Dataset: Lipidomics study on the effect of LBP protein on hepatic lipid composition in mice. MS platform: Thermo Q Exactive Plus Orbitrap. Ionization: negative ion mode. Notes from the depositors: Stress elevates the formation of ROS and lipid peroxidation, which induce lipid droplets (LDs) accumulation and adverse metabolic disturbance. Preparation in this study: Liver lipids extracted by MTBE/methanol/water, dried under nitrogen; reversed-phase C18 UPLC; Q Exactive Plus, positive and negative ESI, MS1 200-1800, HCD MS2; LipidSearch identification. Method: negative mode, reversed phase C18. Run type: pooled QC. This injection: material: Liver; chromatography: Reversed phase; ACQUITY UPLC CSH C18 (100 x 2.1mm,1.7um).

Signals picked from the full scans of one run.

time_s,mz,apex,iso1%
349,664.4612,1.6e5,-
349,786.5085,1.6e5,49
349,977.4781,1.5e5,69
349,311.1686,1.5e5,-
349,652.4601,1.4e5,49
349,1045.4660,1.4e5,55
349,616.4621,1.4e5,-
349,289.0675,1.3e5,-
349,673.3933,1.2e5,-
349,822.5267,1.2e5,41
349,256.9549,1.2e5,-
349,588.8985,1.1e5,-
349,311.2016,1.1e5,-
349,476.2783,1.1e5,-
349,829.5026,1.1e5,-
349,482.3546,1.1e5,-
349,762.5365,1.1e5,-
349,853.5017,1.1e5,-
349,854.5161,9.4e4,-
349,603.4059,9.3e4,-
349,210.6328,9.2e4,-
349,473.2829,9.2e4,-
349,439.8882,9.1e4,-
349,477.3408,9.0e4,-
349,803.4910,8.8e4,-
349,776.5511,8.6e4,-
349,353.1999,8.2e4,-
349,394.8916,8.0e4,-
350,428.1874,1.4e6,30
350,402.1634,1.2e6,26
350,634.4334,5.7e5,29
350,474.3622,5.2e5,21
350,493.3722,5.0e5,30
350,243.0620,5.0e5,-
350,362.8753,4.6e5,25
350,299.9190,4.3e5,10
350,232.9310,4.2e5,18
350,316.9477,3.5e5,-
350,390.8703,3.1e5,25
350,206.9722,2.9e5,-
350,229.9369,2.8e5,-
350,514.2843,2.4e5,32
350,452.9228,2.4e5,-
350,465.3045,2.3e5,27
350,639.5388,2.2e5,-
350,401.2713,2.2e5,-
350,538.1850,2.0e5,-
350,301.2182,1.9e5,-
350,309.1740,1.9e5,-
350,339.1998,1.7e5,-
350,233.9296,1.5e5,-
350,525.2817,1.3e5,-
350,545.1373,1.2e5,-
350,665.4629,1.2e5,-
350,730.5038,1.2e5,-
350,468.2032,1.1e5,-
350,226.9657,1.0e5,-
350,495.2212,9.9e4,-
350,277.1444,8.2e4,-
350,446.1033,7.9e4,-
352,842.5530,3.4e5,67
352,248.9610,2.9e5,-
352,901.5450,2.7e5,49
352,384.9351,2.7e5,-
352,804.5193,2.5e5,49
352,310.9310,2.3e5,-
352,741.4707,2.2e5,49
352,451.1770,1.5e5,-
352,301.2244,1.5e5,-
352,582.8811,1.4e5,-
352,396.8909,1.3e5,-
352,440.8889,1.2e5,-
352,279.0389,1.1e5,-
352,362.9408,9.2e4,-
352,508.8763,9.0e4,-
353,796.5114,3.6e5,53
353,779.4855,3.1e5,-
353,242.9432,2.3e5,-
353,520.9099,1.7e5,-
353,304.9140,9.1e4,-
353,831.5227,8.2e4,-
354,692.4694,7.6e5,44
354,911.5686,1.2e5,89
356,572.4361,3.2e5,44
356,676.4744,3.1e5,50
356,496.2132,3.0e5,45
356,718.4849,2.8e5,-
356,407.2107,2.4e5,-
356,425.2000,2.0e5,-
356,772.5132,1.9e5,34
356,487.1600,1.4e5,-
356,702.4904,1.2e5,-
356,485.1601,1.0e5,-
356,221.1544,9.3e4,-
356,762.5068,8.9e4,-
356,815.5284,8.8e4,-
356,484.1609,8.5e4,-
357,978.5962,1.3e6,66
357,204.3757,4.3e5,14
357,309.2798,3.5e5,27
357,454.2028,3.3e5,40
357,770.4984,2.3e5,-
357,204.6265,2.2e5,-
357,204.3819,1.8e5,-
357,754.5036,1.4e5,-
357,438.2078,1.1e5,-
357,844.5664,9.9e4,-
357,1089.4530,9.9e4,-
357,1029.5927,9.5e4,73
359,885.4907,1.2e6,52
359,953.4802,4.6e5,50
359,1021.4651,2.6e5,37
359,1075.5833,2.2e5,73
359,1015.4501,1.2e5,-
359,1000.6180,1.2e5,75
359,1636.0092,1.2e5,158
359,947.4607,9.6e4,60
359,204.6326,9.4e4,-
360,875.4610,9.3e4,-
360,917.4266,8.8e4,-
361,814.5251,1.1e5,-
363,459.3269,3.1e5,36
363,522.3226,1.0e5,-
363,495.3033,8.6e4,33
364,619.3101,5.5e5,50
364,858.5516,2.2e5,53
364,573.3203,1.9e5,35
364,672.4486,1.1e5,43
364,830.5187,1.0e5,-
364,403.1580,8.7e4,-
366,355.1581,1.8e5,-
366,651.4482,1.5e5,-
366,498.4162,1.0e5,-
367,790.5668,6.9e5,56
367,381.1740,2.4e5,-
368,832.5384,5.8e5,54
368,900.5266,1.5e5,-
368,597.3936,1.0e5,41
370,743.4872,4.5e5,52
370,607.4223,2.1e5,39
371,776.4987,2.1e5,35
372,347.2590,8.2e5,25
372,435.2208,1.3e5,27
372,610.4464,1.3e5,38
372,1124.3764,1.0e5,-
372,1122.3783,9.0e4,-
372,426.1719,8.5e4,-
374,861.4908,3.7e5,53
374,379.1582,2.0e5,-
374,929.4778,1.6e5,55
374,882.5508,1.5e5,-
374,638.4414,1.2e5,35
375,905.5942,2.0e5,58
375,1019.5718,1.2e5,45
375,895.5644,1.2e5,75
375,424.1560,7.9e4,-
377,935.5056,1.3e5,71
377,619.4218,1.2e5,31
378,843.5185,9.1e5,51
378,723.4992,1.9e5,51
378,840.5397,1.3e5,-
378,662.4646,1.2e5,40
378,814.5249,9.5e4,-
379,819.5186,1.2e6,-
379,866.5556,5.7e5,46
379,520.3770,1.1e5,28
379,762.5082,9.2e4,44
381,842.5553,4.6e5,43
382,616.4624,6.5e5,38
382,767.4871,2.6e5,48
382,858.5514,1.6e5,52
383,459.3269,1.1e6,34
383,746.4984,4.0e5,49
383,505.3325,3.7e5,34
383,495.3035,9.0e4,-
385,493.3721,8.6e5,35
385,778.5032,8.4e5,51
385,837.4903,5.5e5,48
385,249.9776,4.8e5,-
385,235.9258,4.0e5,-
385,905.4767,1.8e5,47
385,973.4648,1.0e5,52
385,917.5415,9.4e4,63
386,818.5555,2.4e5,46
386,791.4878,1.8e5,50
386,841.5027,1.6e5,59
386,955.5943,1.4e5,53
386,892.5714,7.9e4,73
388,731.3983,7.0e5,47
388,905.5200,3.7e5,49
388,847.5332,1.6e5,-
389,617.4216,5.5e5,33
389,757.4139,4.4e5,53
389,685.4084,4.1e5,44
389,607.3926,4.0e5,32
389,643.4378,3.9e5,35
389,711.4245,2.9e5,42
389,634.4113,2.7e5,39
389,522.3927,2.6e5,33
389,633.4082,2.6e5,-
389,901.5456,2.5e5,58
389,896.5454,1.9e5,56
389,571.4160,1.6e5,29
389,277.1226,1.1e5,-
389,548.4091,1.1e5,-
389,660.4279,9.6e4,-
389,597.4316,8.3e4,-
390,661.4398,4.0e5,45
390,816.5404,1.5e5,40
390,549.2198,1.3e5,52
390,686.4651,1.2e5,-
393,822.5297,8.5e5,43
393,743.3985,3.2e5,43
393,629.4212,2.4e5,34
393,697.4084,1.7e5,39
393,619.3923,1.6e5,35
393,769.4201,1.3e5,56
393,646.4114,1.1e5,36
393,655.4373,1.0e5,-
393,583.4157,8.3e4,-
395,397.2050,3.5e5,29
395,442.2028,1.3e5,-
395,1126.3737,9.3e4,-
395,723.4241,8.1e4,-
396,652.4566,9.2e4,26
397,235.9258,2.5e5,-
399,621.4379,4.2e5,40
399,611.4091,2.2e5,36
399,894.5875,1.1e5,46
399,745.4707,8.9e4,-
400,817.5034,8.5e5,49
400,881.5192,7.2e5,52
400,803.1974,3.9e5,67
400,683.4377,3.3e5,39
400,754.5029,2.0e5,58
400,797.4153,1.7e5,57
400,223.0281,1.3e5,-
400,239.0596,1.2e5,-
400,910.5841,1.1e5,67
400,751.4241,7.9e4,-
401,858.5517,3.3e5,52
401,855.5038,3.2e5,45
401,804.5192,3.0e5,50
401,800.5449,1.5e5,55
401,586.4517,9.6e4,-
401,919.6092,8.8e4,47
403,795.5187,8.9e5,59
403,767.4871,2.1e5,45
403,778.5655,2.1e5,38
403,837.5190,1.1e5,63
404,862.5825,2.3e5,-
406,699.4331,2.1e5,51
406,846.5863,1.9e5,45
406,808.4929,1.7e5,62
406,717.4695,1.1e5,48
407,604.4623,3.6e5,43
407,882.5570,2.7e5,53
407,704.4506,2.2e5,43
407,693.4953,2.1e5,42
407,734.4630,1.0e5,-
409,872.5453,1.1e6,55
409,887.5047,6.4e5,58
409,752.4523,1.9e5,46
409,780.5166,1.9e5,34
409,736.4573,1.4e5,52
409,826.5625,1.2e5,69
409,918.5421,9.6e4,-
410,842.5556,7.3e5,52
410,955.4927,2.8e5,47
410,204.8796,2.1e5,14
410,758.4760,1.6e5,56
410,1023.4809,1.5e5,61
410,863.5857,1.1e5,30
410,840.5399,1.1e5,51
410,205.1303,1.1e5,-
410,933.5377,1.0e5,74
410,204.8858,9.8e4,-
410,877.4785,8.8e4,59
411,857.5189,4.0e5,46
411,866.5557,3.9e5,53
411,919.6094,1.4e5,43
411,909.5803,9.9e4,-
413,903.5599,1.0e5,58
413,913.5228,9.0e4,67
413,864.5404,8.6e4,51
414,652.4566,6.5e5,43
414,1370.7794,4.9e5,74
414,507.3876,2.6e5,-
414,886.5823,2.3e5,44
414,870.5864,1.9e5,43
417,990.5496,1.6e5,54
417,694.4303,1.4e5,35
417,664.4196,1.2e5,41
418,793.5032,8.0e5,-
418,794.5047,7.2e5,-
418,772.5138,5.4e5,40
418,871.5479,2.2e5,-
418,866.5160,1.9e5,54
418,846.5861,1.5e5,50
420,446.3766,6.7e5,32
420,869.5342,3.7e5,59
420,851.5508,2.9e5,34
420,916.5333,2.5e5,58
420,901.5453,2.0e5,50
420,767.4874,1.6e5,-
420,984.5207,1.2e5,47
420,920.5961,1.1e5,60
420,508.3909,8.4e4,-
421,355.3217,2.5e5,29
421,704.4504,2.2e5,47
421,831.5036,2.1e5,49
421,756.4611,1.1e5,51
421,688.4560,1.0e5,31
421,696.4258,8.8e4,-
423,754.5028,1.9e5,58
423,933.5367,1.5e5,41
423,691.5155,1.3e5,-
423,381.3373,1.2e5,-
424,734.4779,3.4e5,44
424,645.5107,2.3e5,43
424,1151.7065,1.9e5,73
424,889.5216,1.1e5,-
425,630.4779,3.0e5,39
425,863.5040,2.8e5,56
425,931.4933,9.3e4,59
427,719.5351,1.4e6,44
427,784.4928,1.0e6,50
427,745.5031,1.0e6,36
427,778.5050,4.1e5,50
427,890.5176,3.0e5,58
427,681.4225,1.4e5,-
427,776.4880,1.3e5,52
427,958.5071,9.9e4,-
428,800.5374,4.1e5,-
428,905.4773,2.1e5,48
428,852.4813,9.8e4,50
428,656.3945,9.2e4,-
428,672.3896,8.5e4,55
428,747.5439,8.2e4,-
429,837.4893,8.2e5,45
429,712.4281,6.2e5,34
429,866.5561,2.2e5,51
429,902.5432,1.8e5,41
429,949.5076,1.5e5,49
429,456.1874,9.2e4,-
429,780.4161,8.8e4,-
429,973.4678,8.6e4,-
429,1550.0510,8.3e4,-
431,892.5321,5.9e5,48
431,782.5347,4.0e5,48
431,780.5188,2.5e5,61
431,960.5200,1.7e5,57
431,206.1362,1.3e5,-
431,814.5184,1.3e5,65
432,694.4308,2.4e5,34
432,664.4202,2.0e5,36
432,722.4985,2.0e5,33
433,235.9258,1.3e6,-
433,843.5588,1.7e5,-
433,810.5303,1.1e5,-
433,813.5164,1.0e5,-
435,655.4221,1.2e6,40
435,701.4274,3.3e5,46
435,966.5490,3.1e5,55
435,806.5345,2.2e5,-
435,212.1363,1.7e5,-
435,792.5403,1.6e5,43
435,904.6016,1.6e5,56
435,870.5857,1.4e5,-
435,804.5190,1.3e5,-
435,1243.7436,1.2e5,-
435,1575.0614,9.4e4,-
435,224.6403,8.2e4,-
435,212.3871,7.9e4,-
436,632.4937,9.2e5,45
436,916.5329,5.8e5,48
436,839.5050,3.9e5,46
436,984.5200,1.9e5,-
436,616.3626,1.1e5,-
436,838.5169,1.0e5,-
436,619.3858,1.0e5,-
436,1034.5374,9.6e4,-
436,934.5408,9.3e4,-
436,907.4910,9.1e4,72
438,792.5819,6.6e5,61
438,816.5170,4.4e5,45
438,907.5369,2.4e5,53
438,894.5869,1.8e5,42
438,456.2188,1.2e5,-
439,1135.7096,5.0e5,75
439,924.5767,3.5e5,-
439,411.2208,2.7e5,-
439,728.4875,2.0e5,54
439,789.5165,1.4e5,-
439,744.4900,1.4e5,-
440,778.5033,5.9e5,47
440,871.5497,5.4e5,57
440,526.4476,3.1e5,33
440,437.2364,1.9e5,30
440,754.5027,1.3e5,61
